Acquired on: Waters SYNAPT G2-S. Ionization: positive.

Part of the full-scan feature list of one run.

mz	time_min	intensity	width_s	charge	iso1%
546.395	7.83	3.5e4	5	-	-
403.665	7.83	3.1e4	11	2	46
723.457	7.83	2.7e4	14	-	-
375.246	7.83	2.4e4	4	-	-
306.174	7.83	2.4e4	4	-	-
456.199	7.83	2.3e4	12	-	-
371.640	7.83	2.2e4	8	-	-
399.662	7.83	2.0e4	19	-	-
282.008	7.83	2.0e4	48	-	-
485.246	7.83	2.0e4	10	-	-
529.270	7.83	1.7e4	21	-	-
591.423	7.83	1.5e4	4	-	-
702.527	7.83	1.1e4	9	-	-
466.169	7.83	1.1e4	12	-	-
362.229	7.83	1.1e4	8	-	-
745.329	7.83	1.1e4	12	-	-
685.502	7.83	1.0e4	6	-	-
707.483	7.84	6.3e4	14	1	40
679.432	7.84	3.4e4	13	1	44
222.971	7.84	2.3e4	65	-	-
437.180	7.84	1.7e4	5	-	-
658.502	7.84	1.6e4	10	-	-
502.369	7.84	1.4e4	4	-	-
340.215	7.84	1.2e4	5	-	-
240.982	7.84	1.1e4	19	-	-
641.475	7.84	1.1e4	9	-	-
635.406	7.86	4.1e4	11	1	37
985.652	7.86	1.9e4	11	1	64
614.477	7.86	1.9e4	8	-	-
377.666	7.86	1.7e4	18	-	-
796.537	7.86	1.6e4	14	-	-
811.511	7.86	1.5e4	15	-	-
433.129	7.86	1.4e4	32	-	-
318.203	7.86	1.2e4	6	-	-
390.191	7.86	9.3e3	4	-	-
751.508	7.88	4.8e4	15	1	40
591.380	7.88	4.6e4	10	1	36
941.626	7.88	3.3e4	9	1	53
372.161	7.88	2.7e4	17	-	-
767.484	7.88	2.0e4	15	-	-
570.452	7.88	1.8e4	7	-	-
482.308	7.88	1.6e4	6	-	-
526.778	7.88	1.4e4	7	-	-
710.302	7.88	1.4e4	7	2	88
399.246	7.88	1.3e4	7	-	-
296.190	7.88	1.2e4	4	-	-
761.456	7.88	1.2e4	5	-	-
388.136	7.88	1.1e4	5	-	-
768.352	7.88	1.0e4	13	-	-
553.425	7.88	1.0e4	4	-	-
622.315	7.88	1.0e4	5	-	-
657.020	7.88	9.6e3	4	-	-
897.601	7.89	5.0e4	10	1	50
913.577	7.89	2.7e4	9	1	43
460.297	7.89	2.1e4	8	-	-
957.603	7.89	1.5e4	6	-	-
526.425	7.89	1.4e4	5	-	-
655.023	7.89	1.2e4	25	-	-
457.287	7.89	1.2e4	4	-	-
434.182	7.89	1.1e4	5	-	-
557.278	7.89	1.1e4	5	-	-
639.363	7.89	9.3e3	4	-	-
547.354	7.91	4.1e4	11	1	43
869.551	7.91	3.7e4	9	1	53
341.263	7.91	2.7e4	14	-	-
438.283	7.91	1.9e4	9	-	-
504.324	7.91	1.9e4	6	-	-
873.537	7.91	1.9e4	5	-	-
763.387	7.91	1.8e4	18	-	-
419.164	7.91	1.6e4	27	-	-
435.274	7.91	1.4e4	5	-	-
628.377	7.91	9.9e3	5	-	-
825.525	7.93	5.4e4	10	1	46
718.369	7.93	5.3e4	5	1	68
503.328	7.93	3.4e4	11	-	-
829.513	7.93	2.3e4	7	-	-
413.261	7.93	1.9e4	6	-	-
804.594	7.93	1.8e4	11	-	-
372.147	7.93	1.5e4	8	-	-
636.341	7.93	1.1e4	7	-	-
696.358	7.95	7.2e4	4	1	52
781.499	7.95	6.9e4	11	1	44
663.351	7.95	5.7e4	5	-	-
697.439	7.95	2.9e4	11	-	-
502.209	7.95	2.8e4	7	-	-
785.489	7.95	2.7e4	8	-	-
741.463	7.95	2.7e4	9	-	-
391.249	7.95	1.9e4	11	-	-
461.183	7.95	1.6e4	4	-	-
713.416	7.95	1.5e4	5	-	-
641.868	7.96	5.7e4	4	-	-
760.568	7.96	2.7e4	10	-	-
1118.617	7.96	2.4e4	9	-	-
653.415	7.96	2.2e4	8	-	-
459.303	7.96	2.2e4	11	-	-
743.542	7.96	1.7e4	10	-	-
625.360	7.96	1.5e4	8	-	-
669.390	7.96	1.4e4	4	-	-
1043.694	7.96	1.3e4	5	-	-
89.059	7.96	1.2e4	10	-	-
177.111	7.96	1.2e4	4	-	-
597.842	7.98	7.3e4	4	2	79
737.473	7.98	6.6e4	12	1	43
575.830	7.98	6.6e4	3	2	78
105.069	7.98	5.8e4	6	-	-
1007.582	7.98	5.3e4	4	1	66
1051.608	7.98	3.7e4	4	1	72
1112.650	7.98	3.2e4	4	-	-
716.543	7.98	2.6e4	11	-	-
609.390	7.98	2.0e4	6	-	-
699.516	7.98	1.9e4	11	-	-
369.236	7.98	1.9e4	11	-	-
565.365	7.98	1.5e4	6	-	-
693.448	8.00	7.2e4	13	1	38
553.817	8.00	5.5e4	4	-	-
727.370	8.00	4.9e4	4	-	-
859.496	8.00	4.1e4	5	-	-
903.523	8.00	4.0e4	5	-	-
815.471	8.00	3.5e4	5	-	-
999.668	8.00	2.5e4	10	-	-
533.341	8.00	2.3e4	8	-	-
347.223	8.00	2.1e4	10	-	-
854.422	8.00	1.9e4	11	-	-
511.329	8.00	1.8e4	9	-	-
520.255	8.01	4.9e4	4	-	-
683.344	8.01	3.8e4	4	-	-
672.517	8.01	2.6e4	14	-	-
691.331	8.01	2.6e4	10	-	-
655.491	8.01	2.1e4	11	-	-
971.618	8.01	2.0e4	12	-	-
727.417	8.01	1.6e4	32	-	-
955.643	8.03	3.0e4	13	1	53
650.424	8.03	2.6e4	15	-	-
927.592	8.03	2.6e4	13	-	-
628.492	8.03	2.6e4	14	-	-
325.210	8.03	2.0e4	10	-	-
611.465	8.03	1.9e4	8	-	-
911.617	8.05	5.0e4	12	1	51
467.303	8.05	2.0e4	13	-	-
329.187	8.05	1.9e4	5	-	-
251.141	8.05	1.8e4	4	-	-
605.396	8.07	6.4e4	15	1	45
713.311	8.07	5.1e4	24	-	-
883.567	8.07	4.0e4	14	1	49
365.644	8.07	3.2e4	22	-	-
584.467	8.07	2.9e4	12	-	-
445.290	8.07	2.6e4	13	-	-
567.440	8.07	1.7e4	8	-	-
862.635	8.07	1.4e4	4	-	-
377.667	8.07	1.3e4	6	-	-
464.296	8.07	1.3e4	7	-	-
688.412	8.08	6.2e4	5	1	49
377.183	8.08	5.6e4	5	-	-
303.198	8.08	2.0e4	8	-	-
442.282	8.08	1.4e4	6	-	-
561.370	8.10	5.9e4	13	-	-
839.542	8.10	5.7e4	12	1	46
562.367	8.10	3.3e4	16	-	-
818.608	8.10	2.4e4	11	-	-
540.441	8.10	2.2e4	10	-	-
423.277	8.10	1.8e4	9	-	-
420.270	8.10	1.8e4	9	-	-
562.297	8.10	1.8e4	7	-	-
523.414	8.10	1.5e4	8	-	-
281.184	8.10	1.5e4	9	-	-
795.516	8.13	7.6e4	12	1	43
774.584	8.13	3.0e4	11	-	-
398.256	8.13	2.1e4	9	-	-
757.558	8.13	2.0e4	8	-	-
540.349	8.13	1.7e4	10	-	-
548.337	8.13	1.6e4	7	-	-
1057.706	8.13	1.4e4	8	-	-
451.189	8.13	1.4e4	14	-	-
84.959	8.13	1.3e4	12	-	-
403.106	8.13	1.3e4	10	-	-
399.247	8.13	1.1e4	7	-	-
517.344	8.15	4.4e4	13	-	-
518.339	8.15	3.7e4	11	2	34
730.558	8.15	3.4e4	11	1	45
713.532	8.15	2.3e4	11	-	-
1013.681	8.15	2.2e4	12	-	-
526.324	8.15	1.7e4	12	-	-
753.490	8.15	1.6e4	9	-	-
1029.659	8.15	1.4e4	7	-	-
376.244	8.16	2.1e4	9	-	-
355.278	8.18	5.0e4	22	-	-
686.533	8.18	3.9e4	12	1	36
496.324	8.18	3.2e4	12	2	52
354.231	8.18	2.4e4	9	-	-
669.506	8.18	2.3e4	10	-	-
504.312	8.18	2.1e4	9	-	-
970.660	8.18	1.8e4	9	-	-
666.855	8.18	1.4e4	7	-	-
479.745	8.18	1.2e4	14	-	-
925.631	8.20	5.6e4	11	1	51
474.312	8.20	3.7e4	11	2	47
473.319	8.20	2.5e4	12	-	-
311.252	8.20	2.3e4	11	-	-
482.299	8.20	1.9e4	9	-	-
811.509	8.20	1.8e4	5	-	-
